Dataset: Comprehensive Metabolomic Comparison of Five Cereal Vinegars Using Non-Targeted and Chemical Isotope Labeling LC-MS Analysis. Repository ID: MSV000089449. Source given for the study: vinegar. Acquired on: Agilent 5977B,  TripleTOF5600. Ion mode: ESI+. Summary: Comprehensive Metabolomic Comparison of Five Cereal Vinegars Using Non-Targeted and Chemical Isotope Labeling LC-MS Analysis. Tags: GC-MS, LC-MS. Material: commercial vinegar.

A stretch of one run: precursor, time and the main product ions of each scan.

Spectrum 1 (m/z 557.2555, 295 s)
MZ, INTENSITY
299.164, 100
410.201, 69
539.179, 64
225.121, 63
259.085, 51
186.088, 43
223.075, 39
316.108, 37
373.116, 36
373.155, 30
129.064, 27
355.146, 25
539.222, 24
282.155, 24
258.111, 23
299.128, 23
410.178, 21
382.210, 21
298.090, 20
197.121, 20
217.094, 19
84.048, 18

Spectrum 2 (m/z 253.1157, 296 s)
MZ, INTENSITY
253.113, 100
207.117, 47
179.102, 43
133.080, 37
179.122, 36
148.913, 31
86.102, 30
84.044, 25
55.024, 20
148.075, 17
136.061, 17
95.084, 14
93.072, 14
181.067, 10
95.062, 7
235.114, 6
177.003, 5
142.081, 4
121.068, 4
113.063, 4
70.069, 3

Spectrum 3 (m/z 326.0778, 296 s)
MZ, INTENSITY
241.062, 100
285.050, 73
137.061, 56
183.146, 33
184.999, 29
70.065, 26
257.053, 26
239.045, 25
267.167, 24
182.984, 23
179.067, 17
140.015, 15
229.151, 13
180.993, 13
167.114, 12
99.946, 12
209.120, 12
116.068, 12
156.013, 10
148.058, 10
211.005, 10
72.937, 9

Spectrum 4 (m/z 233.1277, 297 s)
MZ, INTENSITY
187.122, 100
233.127, 60
170.096, 41
160.112, 20
103.054, 15
147.088, 14
118.066, 11
132.079, 10
173.108, 9
171.090, 6
79.055, 6
77.042, 5
85.078, 5
159.084, 5
119.072, 5
68.050, 5
120.080, 5
154.062, 4
168.080, 4
141.072, 4
160.101, 4

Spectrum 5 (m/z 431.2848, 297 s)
MZ, INTENSITY
199.145, 100
171.149, 92
86.097, 72
72.083, 69
233.152, 68
413.221, 62
312.229, 47
215.138, 42
267.216, 26
213.158, 22
229.095, 19
70.066, 15
181.069, 14
171.167, 14
213.165, 13
91.059, 12
55.056, 12
168.075, 12
257.184, 11
226.080, 11
144.101, 11
205.156, 10

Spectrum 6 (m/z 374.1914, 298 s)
MZ, INTENSITY
86.095, 100
261.143, 44
144.102, 40
148.060, 37
199.181, 32
72.085, 31
231.127, 28
270.000, 27
241.095, 27
339.122, 26
116.074, 24
253.970, 22
70.067, 20
268.992, 17
185.123, 17
284.070, 15
136.076, 14
231.140, 13
357.146, 13
338.108, 13
338.145, 13
69.071, 11

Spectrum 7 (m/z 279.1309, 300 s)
MZ, INTENSITY
149.022, 100
279.134, 16
180.061, 14
201.045, 11
121.029, 10

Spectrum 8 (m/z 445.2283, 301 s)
MZ, INTENSITY
231.135, 100
259.127, 54
330.171, 38
130.086, 37
271.162, 33
445.231, 30
243.160, 29
247.103, 28
187.104, 22
341.019, 19
147.075, 18
199.078, 16
116.079, 15
285.151, 15
189.100, 14
116.069, 14
399.129, 14
147.064, 13
259.150, 11
84.083, 11
242.110, 11
429.085, 11

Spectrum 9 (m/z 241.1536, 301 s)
MZ, INTENSITY
70.067, 100
195.087, 20
68.052, 12
195.142, 11
177.030, 8
153.075, 8
149.054, 8
153.053, 6
72.083, 5
108.045, 5
181.067, 4
177.090, 4
170.101, 4
169.095, 4

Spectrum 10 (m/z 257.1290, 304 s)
MZ, INTENSITY
70.067, 100
257.125, 58
112.075, 36
140.071, 20
229.129, 10
162.095, 9
174.115, 7
157.078, 6
199.123, 5
239.115, 5
215.111, 4

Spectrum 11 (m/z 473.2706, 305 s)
MZ, INTENSITY
473.270, 100
86.096, 70
190.081, 45
173.053, 34
228.131, 24
143.115, 23
285.154, 21
398.235, 19
343.164, 19
171.107, 19
213.117, 18
284.190, 18
240.129, 16
156.028, 15
428.256, 12
286.142, 11
223.109, 11
180.096, 11
110.022, 10
183.114, 9
303.160, 9
360.193, 9

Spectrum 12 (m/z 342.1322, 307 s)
MZ, INTENSITY
342.133, 100
70.067, 45
324.126, 35
255.067, 35
227.069, 28
296.135, 27
199.070, 21
149.080, 18
128.063, 16
205.046, 15
198.068, 13
167.068, 12
236.105, 12
215.070, 11
211.102, 10
274.114, 10
192.139, 9
177.057, 9
278.123, 8
150.091, 7
210.141, 7
159.079, 6

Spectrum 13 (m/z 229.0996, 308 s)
MZ, INTENSITY
181.097, 100
70.067, 82
125.070, 43
153.104, 11
84.046, 4

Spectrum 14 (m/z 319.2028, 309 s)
MZ, INTENSITY
255.131, 100
159.114, 54
160.118, 52
72.084, 45
86.098, 34
233.106, 25
159.103, 20
84.042, 19
143.048, 17
180.095, 16
172.101, 16
301.104, 14
188.108, 14
231.086, 12
216.124, 12
187.106, 11
97.063, 10
73.087, 10
245.098, 9
242.065, 9
60.046, 9
233.123, 9

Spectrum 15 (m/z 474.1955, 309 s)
MZ, INTENSITY
144.080, 100
171.092, 48
297.070, 41
457.181, 34
310.113, 23
167.040, 22
199.089, 21
327.152, 17
216.109, 16
314.081, 15
258.104, 14
456.181, 14
359.152, 12
293.083, 11
156.079, 11
229.152, 10
185.115, 9
172.083, 8
168.083, 8
154.068, 8
150.058, 8
148.064, 8

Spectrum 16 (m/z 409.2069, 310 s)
MZ, INTENSITY
205.098, 100
120.079, 65
72.081, 63
296.085, 38
129.101, 38
363.144, 18
177.101, 17
179.090, 16
259.137, 13
391.181, 12
250.116, 12
304.165, 12
374.108, 12
345.054, 12
55.059, 12
322.086, 11
304.173, 11
187.106, 11
264.111, 10
230.123, 10
225.139, 9
313.027, 8

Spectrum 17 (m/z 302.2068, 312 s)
MZ, INTENSITY
86.098, 100
157.133, 98
185.127, 12
69.073, 7
231.176, 5

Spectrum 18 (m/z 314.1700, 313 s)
MZ, INTENSITY
197.129, 100
86.098, 73
84.046, 55
90.057, 20
141.068, 12
129.066, 10
225.125, 7
113.072, 5
203.141, 5
197.065, 5

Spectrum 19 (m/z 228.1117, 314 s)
MZ, INTENSITY
184.075, 100
114.048, 52
167.071, 47
127.049, 28
154.065, 28
166.066, 27
112.038, 25
210.091, 20
210.115, 18
70.067, 16
72.942, 13
113.049, 12
183.073, 11
165.061, 11
115.047, 9
168.077, 7
166.054, 7
140.050, 7
84.044, 5
77.037, 5
73.028, 5
113.042, 4

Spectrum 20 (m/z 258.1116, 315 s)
MZ, INTENSITY
167.055, 100
152.035, 81
258.112, 51
166.051, 37
124.037, 16
106.026, 12
122.023, 11
196.073, 9
121.060, 8
115.057, 8
216.095, 6
183.048, 6
168.083, 6
93.069, 6
147.070, 5

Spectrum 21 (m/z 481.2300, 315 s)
MZ, INTENSITY
481.234, 100
86.096, 80
295.166, 63
213.123, 60
182.083, 40
463.165, 39
187.071, 37
310.181, 36
226.099, 34
144.102, 33
136.072, 32
70.068, 31
269.139, 30
235.056, 28
116.067, 25
265.156, 22
136.031, 21
241.148, 21
272.164, 15
176.073, 12
166.052, 12
141.066, 11

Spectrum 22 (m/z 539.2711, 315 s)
MZ, INTENSITY
226.107, 100
261.119, 15
539.264, 11
447.155, 8
521.204, 6
357.072, 5
503.083, 5
136.077, 5
112.040, 4
325.108, 4

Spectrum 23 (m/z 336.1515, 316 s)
MZ, INTENSITY
336.147, 100
247.096, 15
318.124, 10
247.114, 9
152.065, 7
175.059, 7
203.096, 7
157.066, 6
233.157, 5
110.071, 5
162.085, 4
162.108, 4
86.093, 4
131.005, 4
265.116, 4
257.094, 4
245.079, 4
145.085, 3
70.063, 2
202.086, 2
81.036, 2
161.052, 1

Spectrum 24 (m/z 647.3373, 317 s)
MZ, INTENSITY
144.101, 100
383.194, 74
265.153, 48
240.095, 20
72.083, 11
166.084, 10
366.164, 10
129.066, 6
212.102, 6
255.135, 5
70.068, 5
84.046, 5
264.143, 4

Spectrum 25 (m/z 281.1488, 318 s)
MZ, INTENSITY
281.147, 100
96.044, 40
235.139, 26
86.097, 15
112.111, 15
158.122, 11
69.072, 8
265.026, 7
130.083, 4
225.118, 4
222.073, 4
207.026, 4
191.108, 3
84.082, 3
140.106, 3
84.043, 2
140.098, 2
245.086, 2
222.119, 2
79.055, 2
168.058, 2

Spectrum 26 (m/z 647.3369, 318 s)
MZ, INTENSITY
144.101, 100
383.193, 63
265.153, 39
240.099, 13
72.082, 10
166.085, 9
129.065, 7
366.164, 6
405.178, 6
212.099, 5
255.134, 5

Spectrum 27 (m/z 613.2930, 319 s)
MZ, INTENSITY
231.113, 100
144.099, 6

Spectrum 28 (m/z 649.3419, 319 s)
MZ, INTENSITY
144.102, 100
405.180, 70
405.160, 56
383.190, 49
384.204, 35
265.158, 31
72.082, 24
145.109, 24
367.180, 23
384.183, 21
385.202, 20
265.140, 19
166.090, 19
406.188, 18
385.187, 16
73.089, 14
267.126, 13
242.104, 12
603.181, 12
407.174, 12
383.166, 12
256.130, 10

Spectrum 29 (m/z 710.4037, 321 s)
MZ, INTENSITY
328.232, 100
405.172, 82
116.071, 50
185.164, 45
328.198, 39
328.217, 39
710.397, 33
213.157, 33
213.172, 15
450.130, 10
383.190, 9
157.054, 9
86.094, 6
229.156, 5
446.211, 5

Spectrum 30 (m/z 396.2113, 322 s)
MZ, INTENSITY
203.105, 100
187.142, 96
86.098, 72
215.139, 69
182.083, 68
136.075, 65
152.107, 65
283.135, 58
142.124, 56
169.132, 49
165.052, 46
378.148, 46
120.084, 45
146.080, 44
221.086, 38
74.062, 34
132.069, 33
378.209, 28
283.122, 27
215.128, 26
231.092, 22
86.063, 22

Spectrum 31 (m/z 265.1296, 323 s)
MZ, INTENSITY
72.082, 100
120.082, 53
166.084, 34
55.057, 23
103.053, 11
174.096, 10
121.083, 10
219.041, 7
149.069, 7
77.042, 6
91.051, 6
115.053, 5
57.058, 5
151.087, 5

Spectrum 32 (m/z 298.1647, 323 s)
MZ, INTENSITY
298.165, 100
280.153, 27
282.051, 22
249.992, 13
266.016, 12
148.075, 11
108.045, 10
280.115, 9
166.083, 9
110.059, 8
178.121, 8
248.987, 8
208.039, 8
166.051, 7
137.061, 6
167.057, 6
166.094, 6
192.002, 6
133.048, 5
262.112, 4
70.957, 4
236.130, 4

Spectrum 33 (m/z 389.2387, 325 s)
MZ, INTENSITY
86.098, 100
389.242, 37
143.118, 33
171.112, 30
284.182, 22
356.063, 17
276.154, 16
268.004, 15
161.064, 10
284.199, 9
69.072, 9
356.083, 8
343.133, 8
128.072, 6
128.104, 6
266.986, 6
266.020, 6
256.142, 5
254.118, 5
230.117, 5
214.087, 5
371.135, 5

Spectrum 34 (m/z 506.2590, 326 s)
MZ, INTENSITY
391.197, 100
320.156, 89
221.088, 77
136.077, 49
187.108, 39
72.083, 27
116.073, 24
247.112, 20
346.172, 17
235.121, 13
148.073, 11
363.191, 11
275.126, 9
292.157, 7
119.049, 7
207.114, 7
488.227, 6
274.155, 6
254.073, 6
193.102, 6
129.108, 6
219.105, 6

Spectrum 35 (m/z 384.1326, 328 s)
MZ, INTENSITY
206.103, 100
366.166, 96
192.094, 70
128.072, 63
174.109, 55
84.049, 41
86.100, 39
110.054, 35
384.127, 33
201.041, 32
320.171, 30
122.060, 28
177.052, 22
223.062, 17
215.071, 16
207.075, 16
170.060, 15
162.107, 14
248.066, 9
211.153, 8
194.078, 8
191.027, 8

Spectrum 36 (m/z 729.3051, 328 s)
MZ, INTENSITY
729.313, 100
499.167, 13
231.129, 12
531.214, 9
136.073, 7
237.127, 5
293.100, 3
231.102, 3

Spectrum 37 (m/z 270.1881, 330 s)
MZ, INTENSITY
238.122, 100
239.132, 36
221.117, 24
70.067, 18
242.197, 13
183.147, 11
252.107, 10
152.070, 9
167.072, 9
157.109, 9
236.105, 9
192.080, 8
210.130, 7
170.094, 7
210.139, 7
168.083, 7
210.099, 7
138.130, 7
209.118, 6
155.069, 6
180.083, 6
224.141, 6

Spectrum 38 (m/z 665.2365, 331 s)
MZ, INTENSITY
231.112, 100
158.094, 31
647.266, 28
435.164, 21
214.083, 20
232.116, 19
417.191, 19
435.075, 18
435.202, 15
434.188, 14
130.066, 13
188.067, 13
435.183, 11
435.144, 10
434.218, 10
435.116, 10
263.138, 9
143.075, 9
364.175, 9
647.176, 9
350.195, 8
416.202, 8

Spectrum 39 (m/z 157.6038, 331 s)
MZ, INTENSITY
143.071, 100
115.053, 36
142.064, 21
117.056, 15
130.064, 14
89.039, 13
128.049, 11
156.078, 8
116.059, 8
141.060, 6
77.038, 6
91.051, 4

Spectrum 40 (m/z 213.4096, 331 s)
MZ, INTENSITY
167.060, 100
140.049, 64
168.080, 11
166.056, 7
195.057, 7
77.040, 5
113.041, 4

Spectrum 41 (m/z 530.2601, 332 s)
MZ, INTENSITY
231.112, 100
158.096, 37
214.087, 36
512.295, 28
183.144, 22
188.070, 21
154.065, 20
232.110, 15
211.137, 12
159.096, 10
215.089, 7
143.073, 6
86.102, 6
168.074, 6
233.126, 5
169.088, 5
300.187, 5
168.083, 5
146.061, 4
131.073, 4
130.069, 4

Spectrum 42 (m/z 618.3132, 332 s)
MZ, INTENSITY
231.111, 100
247.128, 61
158.097, 51
214.085, 36
241.155, 25
188.068, 23
388.222, 22
388.192, 18
618.319, 14
72.082, 14
148.059, 11
168.081, 7
370.218, 7
301.123, 6
114.088, 5
130.072, 5

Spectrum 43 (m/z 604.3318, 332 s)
MZ, INTENSITY
231.112, 100
374.225, 90
257.150, 79
229.154, 71
130.086, 70
158.093, 37
219.099, 27
214.088, 20
188.065, 10
301.121, 10
232.114, 9
217.155, 8
168.071, 8
356.141, 7
130.063, 6
148.058, 6
356.190, 6
240.094, 5
72.083, 5
374.160, 5
374.179, 5
227.138, 5

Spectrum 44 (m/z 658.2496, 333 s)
MZ, INTENSITY
231.110, 100
658.249, 88
301.117, 56
428.234, 52
313.183, 43
158.095, 36
428.134, 35
428.201, 35
410.201, 35
428.261, 31
188.069, 26
640.231, 22
200.103, 18
229.154, 18
411.216, 17
410.141, 17
116.069, 16
215.085, 16
360.125, 12
340.124, 12
239.097, 10
232.127, 10

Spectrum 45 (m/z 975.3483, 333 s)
MZ, INTENSITY
515.135, 100
745.242, 94
231.110, 34
514.113, 26
745.203, 21
358.036, 14
744.181, 11
957.237, 10
471.144, 9
358.065, 8
515.081, 7
498.106, 7
443.136, 7
745.169, 7
341.021, 6
744.307, 6
257.026, 5
442.125, 5
957.398, 5
158.096, 5
357.034, 5
743.308, 4

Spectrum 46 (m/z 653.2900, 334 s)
MZ, INTENSITY
423.187, 100
234.108, 92
231.115, 83
405.176, 57
158.100, 31
214.084, 26
213.120, 21
183.116, 20
147.078, 19
188.070, 19
423.263, 16
130.052, 14
217.079, 14
120.080, 13
217.094, 12
190.083, 11
338.168, 11
216.101, 11
379.193, 10
653.287, 9
635.206, 9
264.132, 8

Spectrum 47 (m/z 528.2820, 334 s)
MZ, INTENSITY
231.111, 100
158.097, 59
214.082, 28
188.069, 24
438.179, 10
214.101, 8
244.137, 7
185.164, 6
143.069, 6
232.114, 5
130.080, 5
130.063, 5
168.076, 5
188.059, 5

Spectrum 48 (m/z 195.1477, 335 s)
MZ, INTENSITY
140.049, 100
167.059, 69
80.048, 11
98.064, 10
130.999, 10
100.117, 9
108.048, 8
113.040, 7
53.045, 7
70.067, 6
136.101, 5
135.092, 5
185.070, 5
166.047, 5
69.071, 4
136.110, 4

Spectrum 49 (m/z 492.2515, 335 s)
MZ, INTENSITY
231.111, 100
232.114, 91
158.097, 75
159.100, 60
214.083, 34
144.079, 22
188.074, 18
215.088, 15
143.070, 13
474.176, 12
168.079, 12
264.157, 9
155.067, 9
146.064, 9
169.083, 8
147.064, 7
145.092, 7
244.149, 7
243.085, 7
157.087, 5
130.063, 5
219.105, 4

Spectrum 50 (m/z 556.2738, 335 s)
MZ, INTENSITY
231.112, 100
158.096, 48
214.086, 29
188.070, 11
168.080, 10
556.267, 7
143.072, 6
146.059, 5
130.065, 4

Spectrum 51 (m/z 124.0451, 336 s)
MZ, INTENSITY
78.042, 100
51.026, 89
77.039, 67
52.028, 38
50.017, 26
96.049, 23
95.049, 15
80.053, 15
65.042, 12
67.053, 10
53.043, 5
66.042, 5
76.021, 5

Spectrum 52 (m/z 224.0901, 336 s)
MZ, INTENSITY
208.030, 100
192.000, 73
178.085, 33
132.080, 20
190.994, 17
117.057, 17
160.077, 12
163.967, 10
163.069, 10
118.999, 8
176.968, 8
181.986, 7
75.026, 5
207.033, 5
128.067, 4
224.093, 4
115.054, 4

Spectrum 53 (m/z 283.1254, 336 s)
MZ, INTENSITY
170.042, 100
283.123, 98
193.106, 26
223.088, 18
206.083, 18
123.042, 15
134.100, 14
207.019, 13
265.110, 10
95.049, 9
191.000, 4

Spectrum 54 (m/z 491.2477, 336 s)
MZ, INTENSITY
231.114, 100
158.096, 46
214.087, 24
188.073, 15
491.243, 12
168.080, 10
473.207, 7
143.073, 7
279.131, 5
130.061, 5
229.168, 5
154.058, 5
136.078, 5
185.096, 5

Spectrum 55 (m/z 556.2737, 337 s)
MZ, INTENSITY
231.111, 100
158.095, 55
214.087, 29
188.070, 23
168.080, 11
244.136, 9
143.072, 5
230.166, 5
130.065, 5
154.068, 5
144.078, 4

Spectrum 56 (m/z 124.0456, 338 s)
MZ, INTENSITY
51.027, 100
78.043, 79
52.027, 74
77.038, 74
50.017, 27
80.048, 22
68.058, 18
53.045, 15
96.042, 14
109.050, 9
95.052, 8
66.039, 7
96.050, 6
94.044, 6

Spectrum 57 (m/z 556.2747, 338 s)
MZ, INTENSITY
231.111, 100
158.095, 39
214.086, 26
188.066, 15
244.128, 13
168.082, 11
556.267, 7
130.067, 6
154.065, 6
230.155, 5
147.074, 5
144.080, 4

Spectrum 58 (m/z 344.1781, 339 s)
MZ, INTENSITY
116.068, 100
201.116, 83
327.071, 49
70.067, 46
86.093, 42
86.106, 27
170.087, 27
213.126, 26
184.111, 25
326.123, 25
164.068, 23
152.063, 22
184.075, 18
147.044, 16
139.094, 16
128.070, 15
126.060, 15
241.071, 14
77.043, 8
298.167, 8
72.083, 8
241.050, 7

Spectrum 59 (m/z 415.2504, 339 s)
MZ, INTENSITY
173.130, 100
201.122, 71
231.116, 56
158.094, 43
300.180, 42
215.142, 34
72.084, 27
116.068, 26
240.127, 26
415.250, 23
70.068, 21
214.081, 19
146.059, 17
310.054, 16
86.100, 15
297.118, 15
168.078, 14
255.141, 14
84.081, 12
188.070, 12
154.063, 11
267.079, 11

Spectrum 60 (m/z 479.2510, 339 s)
MZ, INTENSITY
279.145, 100
166.050, 56
201.118, 48
173.125, 43
479.246, 42
301.086, 28
86.098, 27
70.068, 20
173.134, 20
314.191, 18
314.207, 18
128.102, 15
136.073, 14
279.120, 14
461.217, 13
223.056, 12
215.133, 12
130.047, 12
245.103, 10
134.055, 9
229.158, 9
166.065, 8

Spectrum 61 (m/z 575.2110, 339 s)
MZ, INTENSITY
575.205, 100
269.075, 34
557.286, 25
234.119, 21
158.096, 17
557.221, 16
391.165, 14
347.107, 13
363.147, 7
299.076, 6
229.160, 5

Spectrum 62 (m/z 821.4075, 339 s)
MZ, INTENSITY
706.352, 100
578.299, 40
450.233, 16
467.262, 13
689.328, 11
339.205, 9
688.326, 9
240.102, 9
370.200, 7
595.318, 7
86.099, 7
803.299, 6
242.156, 6
367.175, 5
422.239, 5
181.104, 4
704.103, 4
239.107, 4

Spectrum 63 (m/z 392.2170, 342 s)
MZ, INTENSITY
183.148, 100
70.067, 57
392.216, 37
211.143, 28
136.076, 24
86.098, 17
149.023, 12
182.082, 12
249.162, 10
295.157, 9
69.073, 7
150.027, 7
116.074, 7
167.030, 4
